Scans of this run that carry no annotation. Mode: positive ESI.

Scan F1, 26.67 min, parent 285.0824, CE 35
152.950=100
243.937=4
267.180=6

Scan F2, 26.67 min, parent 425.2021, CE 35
213.129=100
278.174=3
310.181=23
350.118=7
407.081=13

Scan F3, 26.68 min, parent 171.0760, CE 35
72.041=16
84.064=4
89.042=100
96.982=4
109.012=16
111.092=9
113.004=10
124.987=25
126.037=5
129.933=97
135.053=14
140.885=3
143.020=33
147.988=5
153.019=73
154.038=11

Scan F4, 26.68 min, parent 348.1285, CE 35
203.136=4
214.148=3
215.088=4
231.180=3
259.184=14
277.184=13
303.143=32
330.170=100

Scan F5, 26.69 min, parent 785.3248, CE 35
231.254=38
323.174=12
363.273=29
389.306=36
449.432=11
467.311=26
485.199=35
503.228=12
521.202=100
527.288=40
555.262=14
568.451=11
599.564=10
615.194=23
617.290=30
618.578=25
627.461=11
653.264=29
698.166=22
710.432=18
735.569=26
767.674=21

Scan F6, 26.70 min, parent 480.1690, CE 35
147.150=3
150.975=4
169.079=26
193.130=8
211.089=4
219.133=3
234.886=11
247.098=8
258.852=5
264.981=30
282.988=9
295.069=4
300.308=3
300.971=10
312.263=5
318.086=5
348.202=4
350.942=4
434.141=3
435.363=6
436.323=3
462.174=100

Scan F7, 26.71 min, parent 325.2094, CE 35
212.038=3
268.168=68
269.154=100
307.112=5

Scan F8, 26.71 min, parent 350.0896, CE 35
170.073=11
171.115=4
187.985=100
189.001=32

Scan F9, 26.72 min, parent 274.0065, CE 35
128.166=10
142.017=19
169.977=12
188.184=55
189.222=7
199.201=6
208.171=7
215.844=6
227.019=8
228.067=29
230.030=14
232.295=29
233.072=21
238.000=16
239.090=6
240.018=7
245.959=14
250.844=11
251.789=7
255.038=47
256.074=100
257.174=20

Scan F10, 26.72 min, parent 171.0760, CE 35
67.050=5
72.058=13
81.030=3
89.009=91
109.075=9
112.892=6
125.104=9
126.049=6
126.944=3
129.096=13
129.929=100
135.055=3
141.083=5
143.040=27
146.157=3
153.062=70
154.033=14

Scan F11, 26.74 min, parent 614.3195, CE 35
219.211=15
238.099=14
244.188=13
292.224=12
295.130=11
330.176=13
343.294=13
394.293=15
411.273=20
415.287=12
435.047=16
435.690=15
450.256=10
452.306=18
466.933=44
468.326=16
480.998=20
481.953=21
516.047=12
595.646=40
596.264=100
609.158=13

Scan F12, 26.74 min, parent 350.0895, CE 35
170.005=10
171.024=4
188.020=100
189.114=30

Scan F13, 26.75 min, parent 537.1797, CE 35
180.986=38
265.173=29
302.688=14
321.053=51
333.972=20
338.712=26
361.297=24
390.265=28
407.236=18
408.218=27
448.081=17
475.496=21
477.214=15
478.914=16
488.377=19
491.763=17
500.998=25
505.160=28
509.792=21
518.228=21
519.200=100
519.802=15

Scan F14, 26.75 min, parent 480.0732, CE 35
151.052=7
169.041=38
192.988=8
211.051=8
219.270=4
235.118=18
247.095=7
265.089=40
282.821=14
295.053=9
300.918=14
312.032=5
329.892=6
331.341=4
348.240=10
351.299=4
375.084=7
435.237=18
436.116=4
461.389=13
462.137=100
470.357=4

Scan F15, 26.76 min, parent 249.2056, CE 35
101.042=4
114.894=28
117.053=14
145.035=7
173.057=100
175.001=10
189.070=3
193.030=4
203.148=7
217.114=26
218.128=4
221.136=3
231.080=34
232.197=4

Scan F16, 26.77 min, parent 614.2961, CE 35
217.077=14
295.334=33
306.279=13
346.241=13
356.414=13
357.199=14
377.111=18
380.001=45
393.157=33
400.152=13
452.238=44
466.532=12
480.200=15
482.304=28
484.453=14
485.370=14
498.507=27
506.152=45
512.584=21
522.353=14
525.883=15
596.043=100

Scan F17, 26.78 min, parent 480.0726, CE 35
151.064=7
169.037=25
189.158=5
192.935=7
205.206=4
211.011=4
235.145=17
240.944=3
247.094=9
258.850=3
264.969=33
283.050=6
295.043=5
300.889=13
312.202=5
329.960=4
330.789=11
348.084=5
434.806=5
435.444=5
462.055=100

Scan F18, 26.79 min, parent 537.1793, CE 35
180.953=53
242.102=21
320.864=46
334.256=26
338.666=42
341.346=20
342.784=21
357.082=20
361.067=72
375.254=59
376.264=21
405.300=31
427.215=23
465.741=20
475.396=50
477.148=46
493.117=33
504.178=36
518.765=100
519.559=38
520.452=33
522.281=22

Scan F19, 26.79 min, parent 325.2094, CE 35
268.163=67
269.178=100
307.200=5

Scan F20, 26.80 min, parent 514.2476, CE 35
220.137=19
274.344=24
285.275=16
300.159=20
325.233=18
328.093=16
335.172=30
352.237=38
358.092=35
383.758=36
385.352=33
400.470=25
423.773=33
426.173=100
469.110=61
478.796=74
484.738=42
492.386=44
496.360=45
497.235=78
504.940=35
505.927=35

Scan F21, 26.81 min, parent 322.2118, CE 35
219.980=7
234.087=32
251.194=36
262.040=4
275.979=3
304.290=7
305.235=100

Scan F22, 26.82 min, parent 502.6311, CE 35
166.135=19
212.996=24
230.764=97
248.776=100
307.152=29
308.892=36
326.198=25
339.199=20
340.272=28
368.243=18
370.272=40
371.369=21
400.053=23
418.962=26
424.879=73
428.992=20
436.275=18
440.213=28
459.172=36
466.529=33
484.160=78
494.054=17

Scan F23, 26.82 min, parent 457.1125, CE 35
136.095=83
200.053=14
218.153=10
224.192=19
242.050=32
245.044=19
246.179=25
260.026=32
268.075=22
278.299=7
286.047=12
304.044=20
322.142=20
343.389=8
352.962=8
371.356=11
391.317=5
413.351=100
421.441=6
438.379=15
439.490=13
440.341=7

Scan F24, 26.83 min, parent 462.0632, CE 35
263.249=3
264.945=6
281.205=19
289.175=4
297.055=9
315.273=3
330.349=3
332.289=4
334.884=5
341.116=12
372.108=12
398.158=3
400.013=10
415.273=4
416.174=14
418.152=100
434.089=6
443.337=4
444.248=31

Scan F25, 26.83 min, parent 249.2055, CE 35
100.953=6
114.888=31
116.947=11
145.099=3
173.052=100
174.809=10
193.165=5
203.046=7
207.790=3
217.147=40
218.098=6
219.110=3
220.985=5
231.017=28
232.078=4

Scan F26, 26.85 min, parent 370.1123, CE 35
122.154=3
189.942=8
208.067=100
259.028=4
295.151=8
307.185=7
324.215=5
325.136=4
327.303=7
328.303=4
335.090=4
351.164=8
352.269=15
353.073=7
361.014=12

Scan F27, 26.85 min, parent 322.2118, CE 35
219.950=9
234.126=30
244.020=4
251.158=32
262.066=5
304.085=5
305.249=100

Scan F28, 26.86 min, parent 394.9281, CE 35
212.901=13
215.048=13
232.063=6
239.195=6
258.232=38
282.939=7
298.134=7
312.971=7
319.138=7
319.994=10
332.329=9
334.055=8
348.175=9
349.165=20
350.180=6
351.219=8
358.888=13
365.246=6
376.317=100
377.304=49
385.091=7
386.091=20

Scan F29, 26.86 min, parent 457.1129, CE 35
135.975=83
200.072=20
218.133=8
224.073=52
242.090=31
245.021=47
246.251=34
260.109=32
267.973=18
278.090=26
285.995=22
303.983=15
322.090=37
342.116=13
343.279=10
353.245=8
371.211=18
411.240=10
412.399=52
413.220=100
438.283=26
439.314=32

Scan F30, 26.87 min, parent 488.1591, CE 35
231.148=10
249.112=69
295.095=5
341.215=100
359.037=13
388.904=4
399.384=3
406.167=18
406.861=38
413.328=8
424.209=12
424.930=36
453.086=5
470.220=13

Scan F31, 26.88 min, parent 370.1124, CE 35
162.026=5
189.939=7
208.060=100
258.830=3
294.891=7
307.286=6
325.232=4
327.213=11
328.365=5
352.238=11
353.241=7
360.714=3

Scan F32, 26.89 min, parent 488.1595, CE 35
144.897=4
231.049=11
248.905=100
294.947=3
341.159=58
359.160=9
388.788=4
405.986=13
406.827=44
413.227=9
424.779=60
470.116=12

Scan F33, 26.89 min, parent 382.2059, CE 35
120.973=10
148.963=17
157.093=8
166.997=25
185.171=12
213.199=37
220.139=63
253.166=10
264.158=15
292.101=8
292.920=30
307.378=37
308.224=12
310.170=8
320.261=11
337.289=22
345.345=12
347.218=10
363.207=46
364.339=100
365.257=20
372.686=17

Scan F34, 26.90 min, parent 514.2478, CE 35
166.967=8
213.207=13
258.714=9
277.229=22
280.819=15
329.183=8
351.237=16
353.358=13
357.023=13
385.289=10
394.241=11
399.198=22
424.209=11
460.742=16
465.813=8
468.078=8
470.118=9
477.199=11
478.421=8
486.297=13
496.186=100
497.334=8

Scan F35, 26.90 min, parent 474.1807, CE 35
147.972=3
208.989=7
231.039=6
247.208=6
249.007=15
276.904=4
312.359=4
369.202=4
374.815=12
392.905=27
399.127=6
403.118=5
409.923=4
410.751=100
455.231=12
456.174=15
456.949=4

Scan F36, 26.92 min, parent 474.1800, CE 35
230.807=9
247.184=7
248.943=47
261.925=3
296.281=3
312.295=6
338.987=4
342.278=10
356.734=7
359.215=3
361.153=5
374.393=5
375.107=9
392.381=4
393.078=46
403.145=5
410.206=14
410.910=100
438.537=11
455.446=15
456.174=16
464.768=6

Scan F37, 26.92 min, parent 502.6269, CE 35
230.935=100
240.823=18
249.243=34
279.812=20
281.117=25
309.103=17
351.248=52
355.223=17
368.096=26
369.250=69
370.296=62
373.169=29
381.190=18
423.210=32
440.078=18
457.650=21
466.308=26
472.331=24
483.666=26
484.393=23
485.338=27
493.959=21

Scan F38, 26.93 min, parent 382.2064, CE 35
130.141=13
132.953=10
149.096=16
151.109=12
166.922=61
213.105=35
214.105=12
220.049=58
251.221=15
252.236=19
253.161=9
289.218=9
293.026=75
307.380=19
311.136=8
321.346=12
328.890=16
337.133=18
363.395=100
364.363=93
365.236=24
368.924=9

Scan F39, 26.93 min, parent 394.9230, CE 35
197.139=12
213.123=10
215.022=48
241.196=19
247.117=10
258.161=41
283.266=9
284.064=8
318.290=11
319.131=20
321.352=9
330.356=41
332.281=16
339.012=9
349.249=21
357.939=22
359.155=10
365.091=20
376.219=100
377.209=83
378.141=9
386.350=13

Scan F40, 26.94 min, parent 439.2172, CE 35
213.179=100
310.242=4
420.445=7
421.339=11

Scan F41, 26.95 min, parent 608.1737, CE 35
317.134=26
446.219=100
479.090=7
590.063=3

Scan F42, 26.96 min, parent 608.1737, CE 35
317.030=27
318.193=4
446.148=100
447.179=19
479.092=8
590.251=3

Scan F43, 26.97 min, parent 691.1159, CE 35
345.089=20
424.086=21
427.490=22
451.528=43
455.448=19
469.223=43
470.432=54
483.355=34
487.273=37
499.171=17
509.766=100
510.738=19
527.394=22
529.093=39
553.369=20
558.415=17
559.403=38
591.359=18
639.805=27
669.560=70
672.311=27
673.330=52

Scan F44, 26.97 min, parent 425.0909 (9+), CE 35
213.085=100
292.165=4
310.303=22
379.234=7
407.306=10

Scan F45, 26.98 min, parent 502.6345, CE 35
169.168=13
231.225=23
249.023=100
291.061=17
295.029=14
302.927=37
320.676=36
339.065=19
340.158=22
369.234=20
370.216=15
374.179=19
376.029=14
411.105=19
421.351=16
424.214=52
424.966=60
436.212=13
458.347=28
467.357=13
485.508=15
490.884=40

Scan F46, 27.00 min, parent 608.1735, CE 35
317.083=26
318.130=4
446.209=100
447.214=15
479.076=9

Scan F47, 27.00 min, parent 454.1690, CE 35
160.069=4
322.172=100
437.213=4

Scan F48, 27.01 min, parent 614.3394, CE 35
244.166=20
259.252=34
320.051=22
336.080=17
338.136=29
355.159=20
392.175=29
407.184=45
424.740=30
452.215=100
479.877=24
483.399=29
484.237=24
509.957=19
513.177=24
522.049=42
550.339=37
570.260=32
575.471=32
579.213=28
585.647=23
596.320=41

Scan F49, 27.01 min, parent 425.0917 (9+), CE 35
213.107=100
278.183=7
292.293=3
296.360=3
310.266=23
349.527=4
379.376=4
407.172=13

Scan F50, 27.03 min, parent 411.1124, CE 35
167.114=14
213.148=53
231.073=18
249.115=7
259.090=13
264.134=23
287.207=8
288.168=7
292.191=13
305.225=28
321.213=7
336.191=13
345.842=9
351.170=17
364.997=14
367.083=14
369.245=7
374.221=7
375.061=28
392.453=62
393.249=100
402.756=12

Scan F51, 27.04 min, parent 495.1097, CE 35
211.021=13
319.145=20
362.900=5
449.094=5
451.265=100
476.408=8
477.291=6

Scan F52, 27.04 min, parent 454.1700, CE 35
160.015=4
322.254=100
437.340=3

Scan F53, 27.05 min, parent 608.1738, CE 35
317.073=16
318.132=17
319.247=8
334.056=13
352.137=12
446.190=29
447.145=100
448.236=32
479.122=4
480.147=10
481.245=13
591.146=4
592.199=4

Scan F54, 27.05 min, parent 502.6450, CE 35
230.929=76
248.866=100
337.343=12
340.259=13
355.169=18
366.755=12
370.247=21
392.168=20
393.003=29
401.185=13
405.787=19
406.882=32
411.169=14
423.952=28
424.957=38
430.172=29
456.652=13
466.143=14
467.696=19
484.349=30
485.404=38
493.753=21

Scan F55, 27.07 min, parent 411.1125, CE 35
167.076=9
213.260=21
227.113=6
230.923=22
239.050=10
248.730=22
282.191=6
292.179=8
305.293=7
336.323=7
344.151=8
347.051=7
351.298=12
352.255=8
365.168=13
367.125=21
370.154=6
374.337=7
375.164=21
392.652=100
393.388=47
401.983=6

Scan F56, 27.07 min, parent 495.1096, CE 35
319.291=10
363.360=3
451.216=100
476.236=5

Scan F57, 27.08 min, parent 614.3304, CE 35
286.180=61
347.086=72
354.169=49
412.252=38
422.294=39
433.529=39
452.447=89
456.651=43
481.678=76
484.409=84
485.207=39
497.109=44
499.496=58
507.070=87
538.813=38
548.616=82
550.751=47
555.222=37
561.150=48
570.328=36
596.156=100
605.562=71

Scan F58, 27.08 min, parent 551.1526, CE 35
170.978=5
260.112=11
389.221=100
533.236=4

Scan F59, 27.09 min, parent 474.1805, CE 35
230.919=4
231.955=9
249.261=8
250.089=5
342.245=5
374.367=3
375.194=11
376.019=9
392.090=4
393.219=32
394.122=42
400.323=4
410.772=67
411.845=100
429.310=3
439.130=4
457.016=9

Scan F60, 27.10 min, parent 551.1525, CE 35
171.003=5
260.067=11
389.256=100
533.304=5

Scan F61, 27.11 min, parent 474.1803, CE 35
230.924=8
249.017=6
250.099=5
374.865=12
376.037=10
392.908=37
394.038=28
410.836=100
411.955=62
456.004=4
457.254=4

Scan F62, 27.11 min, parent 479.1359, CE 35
393.322=8
435.216=100

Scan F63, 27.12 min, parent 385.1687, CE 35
173.101=19
212.125=6
213.126=14
235.013=8
245.056=8
250.926=6
252.114=15
253.207=21
270.199=39
290.286=16
303.823=13
312.130=11
322.714=10
324.032=7
339.328=22
340.223=9
342.048=7
344.082=14
357.415=8
367.202=100
372.936=10
376.146=41

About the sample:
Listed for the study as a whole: Petroselinum crispum, blank sample
Acquired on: LTQ-FT (Thermo Fisher Scientific)
Sample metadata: treatment: cultivation shelf grown; organism: Petroselinum crispum; cultivar: Paramount; tissue: root
Study: LC-MS analysis of parsley
